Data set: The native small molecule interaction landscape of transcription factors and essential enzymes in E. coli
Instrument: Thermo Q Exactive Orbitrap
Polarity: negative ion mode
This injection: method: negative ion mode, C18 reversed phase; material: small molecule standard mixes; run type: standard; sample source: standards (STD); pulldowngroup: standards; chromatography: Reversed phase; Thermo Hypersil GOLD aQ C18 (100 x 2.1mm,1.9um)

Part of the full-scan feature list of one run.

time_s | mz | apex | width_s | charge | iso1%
222 | 570.943 | 4.5e4 | 7 | - | -
222 | 249.098 | 4.1e4 | 6 | - | -
222 | 344.893 | 3.8e4 | 47 | - | -
222 | 481.019 | 3.6e4 | 4 | - | -
222 | 443.017 | 3.5e4 | 8 | - | -
222 | 348.871 | 3.3e4 | 10 | - | -
223 | 341.054 | 1.1e5 | 9 | - | -
223 | 343.052 | 8.6e4 | 9 | - | -
223 | 423.028 | 8.6e4 | 8 | - | -
223 | 371.048 | 7.8e4 | 9 | - | -
223 | 381.054 | 7.5e4 | 8 | - | -
223 | 277.093 | 6.8e4 | 8 | - | -
223 | 365.040 | 6.5e4 | 8 | - | -
223 | 439.143 | 6.4e4 | 6 | - | -
223 | 510.975 | 6.1e4 | 9 | - | -
223 | 345.093 | 6.0e4 | 9 | - | -
223 | 339.043 | 5.9e4 | 10 | - | -
223 | 522.993 | 5.5e4 | 6 | - | -
223 | 407.051 | 4.5e4 | 6 | - | -
223 | 542.947 | 4.4e4 | 6 | - | -
223 | 311.043 | 4.2e4 | 7 | - | -
223 | 454.986 | 3.7e4 | 7 | - | -
223 | 412.989 | 3.6e4 | 8 | - | -
223 | 236.979 | 3.6e4 | 13 | - | -
223 | 271.191 | 3.4e4 | 25 | - | -
223 | 467.002 | 3.2e4 | 5 | - | -
224 | 334.119 | 9.7e4 | 6 | - | -
224 | 353.059 | 9.3e4 | 9 | - | -
224 | 538.971 | 7.5e4 | 10 | - | -
224 | 225.149 | 6.6e4 | 9 | - | -
224 | 528.967 | 3.5e4 | 5 | - | -
225 | 484.837 | 4.4e4 | 9 | - | -
225 | 367.882 | 4.0e4 | 67 | - | -
225 | 505.265 | 3.5e4 | 10 | - | -
225 | 620.805 | 3.1e4 | 7 | - | -
225 | 221.081 | 2.8e4 | 4 | - | -
226 | 301.144 | 9.8e4 | 4 | - | -
226 | 434.856 | 5.1e4 | 35 | - | -
226 | 313.144 | 3.6e4 | 5 | - | -
227 | 398.853 | 3.6e4 | 18 | - | -
